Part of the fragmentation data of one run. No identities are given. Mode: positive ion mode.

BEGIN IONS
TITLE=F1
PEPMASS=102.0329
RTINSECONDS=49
81.015 42
82.478 31
83.374 31
97.030 23
99.533 100
END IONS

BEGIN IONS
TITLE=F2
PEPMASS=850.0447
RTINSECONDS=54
245.938 20
298.917 20
309.971 36
388.991 24
429.116 19
432.950 19
436.951 20
440.966 31
502.922 35
523.938 27
546.825 28
555.698 18
563.972 49
576.986 21
583.993 29
598.052 20
626.133 29
635.985 22
662.061 22
675.954 25
675.997 27
682.071 17
687.409 28
688.999 24
693.991 33
706.046 17
708.208 17
745.882 33
754.987 19
790.943 34
806.900 16
807.994 80
809.005 19
810.003 16
819.997 20
850.040 100
END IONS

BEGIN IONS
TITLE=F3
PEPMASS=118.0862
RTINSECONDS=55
99.042 11
118.086 100
END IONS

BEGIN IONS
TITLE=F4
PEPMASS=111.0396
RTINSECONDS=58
87.003 47
96.009 100
97.027 85
99.059 21
109.014 58
END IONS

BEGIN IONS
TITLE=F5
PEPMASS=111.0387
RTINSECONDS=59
74.977 82
79.014 78
88.020 68
97.030 96
99.010 80
100.015 100
104.960 57
END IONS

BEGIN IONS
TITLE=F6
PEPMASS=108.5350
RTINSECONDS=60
79.812 3
89.504 10
89.620 15
89.965 26
91.053 19
96.009 27
98.512 100
END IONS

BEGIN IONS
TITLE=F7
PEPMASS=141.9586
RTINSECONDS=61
83.022 20
97.028 20
97.063 73
122.943 100
END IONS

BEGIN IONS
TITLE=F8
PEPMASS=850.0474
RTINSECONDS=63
217.077 16
245.936 16
250.906 26
276.912 18
289.940 23
302.935 21
317.946 15
319.248 4
337.945 18
495.960 24
508.859 19
515.965 23
523.956 17
543.947 10
563.985 21
580.304 8
592.019 10
597.298 14
652.865 18
675.984 18
689.907 26
692.907 23
722.986 11
765.984 28
791.988 19
808.002 100
808.995 16
810.014 13
815.245 9
831.353 6
850.043 31
END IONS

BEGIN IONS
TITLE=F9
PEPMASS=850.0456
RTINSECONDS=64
93.955 11
194.004 15
202.018 19
244.928 12
245.090 6
245.931 15
254.966 19
283.142 14
298.244 13
340.937 14
376.780 12
385.107 13
418.944 10
432.938 13
469.925 7
480.891 9
482.672 9
523.988 9
563.967 23
651.241 14
656.976 8
675.990 12
678.390 7
693.981 10
776.878 8
798.890 12
802.057 16
807.997 100
808.077 19
808.994 21
810.022 13
814.740 5
832.781 14
841.806 7
847.937 28
850.037 27
END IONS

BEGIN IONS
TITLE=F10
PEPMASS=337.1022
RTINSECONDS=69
196.072 13
230.080 25
257.030 51
260.112 45
319.276 35
337.100 100
END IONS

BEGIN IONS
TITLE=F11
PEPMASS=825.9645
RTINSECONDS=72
154.175 16
239.942 16
243.896 18
330.903 19
334.907 17
337.894 12
409.167 16
412.967 22
427.918 21
431.958 15
469.977 18
485.330 14
524.821 17
542.932 16
554.031 21
566.651 16
579.911 23
583.930 24
616.771 25
622.020 12
633.861 18
659.699 16
662.705 21
674.589 15
687.898 20
693.963 18
694.971 23
695.930 12
712.160 26
717.965 21
736.799 16
777.237 19
777.625 12
799.086 12
822.013 21
825.961 100
END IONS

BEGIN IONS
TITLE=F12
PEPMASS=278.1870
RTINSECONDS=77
149.023 77
153.068 75
190.076 90
205.087 68
218.107 68
221.120 77
222.005 96
233.142 100
234.127 54
234.997 69
261.200 66
262.042 96
263.112 27
END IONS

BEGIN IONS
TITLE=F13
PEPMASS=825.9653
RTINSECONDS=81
188.954 17
245.887 22
245.940 22
259.929 23
266.891 13
274.930 20
293.178 24
337.901 24
351.922 24
357.948 13
403.002 21
416.782 19
441.162 16
447.918 14
454.218 18
469.512 16
504.769 15
514.922 18
537.037 15
541.178 20
560.841 17
579.931 20
581.924 10
583.950 19
624.914 27
626.809 23
642.489 20
645.097 23
677.469 22
733.210 28
764.747 15
783.908 33
790.009 19
822.026 16
823.022 13
825.965 100
END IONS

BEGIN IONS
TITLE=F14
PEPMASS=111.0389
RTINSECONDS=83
87.006 65
96.007 79
97.026 100
99.014 80
99.868 31
100.942 72
109.035 59
END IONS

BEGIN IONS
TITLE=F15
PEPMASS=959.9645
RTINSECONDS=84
135.002 47
153.000 45
167.833 5
345.955 15
347.880 16
347.962 40
394.822 28
549.855 20
601.956 14
630.877 21
694.656 10
700.715 32
753.856 18
786.643 54
795.830 5
808.690 43
811.101 33
850.352 39
886.453 24
943.414 24
957.964 48
958.004 39
959.970 100
END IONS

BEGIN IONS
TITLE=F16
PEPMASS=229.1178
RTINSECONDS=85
118.086 45
176.154 25
183.113 31
183.138 44
193.158 43
195.149 29
211.109 29
229.121 100
END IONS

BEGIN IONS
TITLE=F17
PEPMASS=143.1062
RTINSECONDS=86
102.052 26
125.095 76
143.105 100
END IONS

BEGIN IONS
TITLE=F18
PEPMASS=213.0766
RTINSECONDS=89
110.040 64
125.062 65
135.044 83
150.900 74
151.029 73
151.969 20
152.948 73
154.054 53
162.020 29
190.984 83
195.065 85
195.123 100
213.075 77
END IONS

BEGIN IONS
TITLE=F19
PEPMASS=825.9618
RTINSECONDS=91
110.046 3
245.887 26
245.931 24
247.886 24
263.893 36
270.950 42
272.933 23
299.925 33
320.937 14
337.945 21
351.989 20
355.905 10
356.093 9
357.914 16
392.740 15
431.966 25
467.941 16
472.476 3
489.874 26
581.934 21
584.940 18
589.304 19
595.051 18
621.024 26
643.154 15
673.919 12
686.028 15
693.944 25
698.613 32
706.337 23
719.036 12
727.735 12
766.848 13
811.180 10
822.036 16
825.957 100
END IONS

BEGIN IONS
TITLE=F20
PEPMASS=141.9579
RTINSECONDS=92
79.057 100
97.063 92
107.084 71
125.098 54
END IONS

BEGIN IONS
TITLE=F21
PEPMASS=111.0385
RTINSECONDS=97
87.004 100
88.021 34
96.007 36
97.880 12
99.009 59
END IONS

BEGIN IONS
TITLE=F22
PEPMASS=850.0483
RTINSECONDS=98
107.965 26
196.836 14
226.916 20
232.918 18
297.938 26
331.211 16
346.972 18
357.937 26
410.986 18
456.750 23
543.981 25
562.127 15
563.966 19
635.945 12
655.998 12
666.153 7
668.074 17
675.987 14
689.108 13
696.019 17
698.061 18
710.930 15
734.917 25
741.079 20
744.829 20
788.959 18
808.002 100
809.000 24
809.035 32
809.092 25
810.017 32
811.695 9
813.219 19
823.541 20
847.959 25
850.041 22
END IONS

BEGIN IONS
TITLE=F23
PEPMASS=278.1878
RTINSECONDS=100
124.083 38
129.071 38
133.099 31
149.020 33
165.076 37
192.992 27
201.011 5
205.093 33
233.820 42
236.976 33
237.154 50
248.983 38
278.187 100
END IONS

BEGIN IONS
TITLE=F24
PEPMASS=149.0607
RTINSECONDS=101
88.937 98
90.975 100
113.964 64
129.957 94
END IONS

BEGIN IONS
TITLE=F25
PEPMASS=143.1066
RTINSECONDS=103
83.044 18
84.961 29
85.063 39
91.026 53
100.031 84
116.012 36
124.982 40
125.099 100
127.001 48
127.102 46
143.110 98
END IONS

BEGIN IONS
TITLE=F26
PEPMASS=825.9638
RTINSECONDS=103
74.958 61
169.913 32
228.891 24
245.912 35
250.891 40
334.409 19
337.901 22
355.905 29
357.914 25
360.911 18
379.909 39
396.982 34
449.912 41
502.681 20
515.175 26
523.957 32
529.866 20
544.100 30
545.966 23
570.861 34
579.921 25
582.773 39
597.045 17
611.918 22
673.929 21
685.752 20
686.955 16
693.978 28
694.767 16
695.951 31
706.643 34
727.247 26
761.957 32
822.031 19
823.006 26
825.970 100
END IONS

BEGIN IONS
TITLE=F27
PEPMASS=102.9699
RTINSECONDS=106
79.025 34
88.024 100
97.030 57
END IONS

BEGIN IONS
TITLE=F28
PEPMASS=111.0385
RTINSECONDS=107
87.004 93
88.023 88
89.019 34
96.008 41
97.029 98
98.018 48
99.013 100
100.031 47
111.039 17
END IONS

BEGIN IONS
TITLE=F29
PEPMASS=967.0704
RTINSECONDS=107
256.976 18
428.889 36
444.907 33
454.925 33
507.027 17
531.111 7
557.006 19
561.774 35
605.019 32
618.946 24
619.831 32
629.894 34
644.966 28
750.776 19
782.718 23
798.930 18
833.997 18
835.399 4
855.450 27
873.158 16
921.999 100
922.075 38
923.008 23
923.076 20
923.566 8
924.019 19
924.279 19
926.136 19
END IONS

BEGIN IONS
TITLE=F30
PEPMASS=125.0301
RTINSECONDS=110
87.942 50
97.007 100
107.973 59
END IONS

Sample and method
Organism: Homo sapiens
Instrument: maXis
Clinical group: healthy
Method: C18 positive ESI, maXis Q-TOF
Material: skin swab, Face
Time: week 9
Treatment: personal products resumed
Project: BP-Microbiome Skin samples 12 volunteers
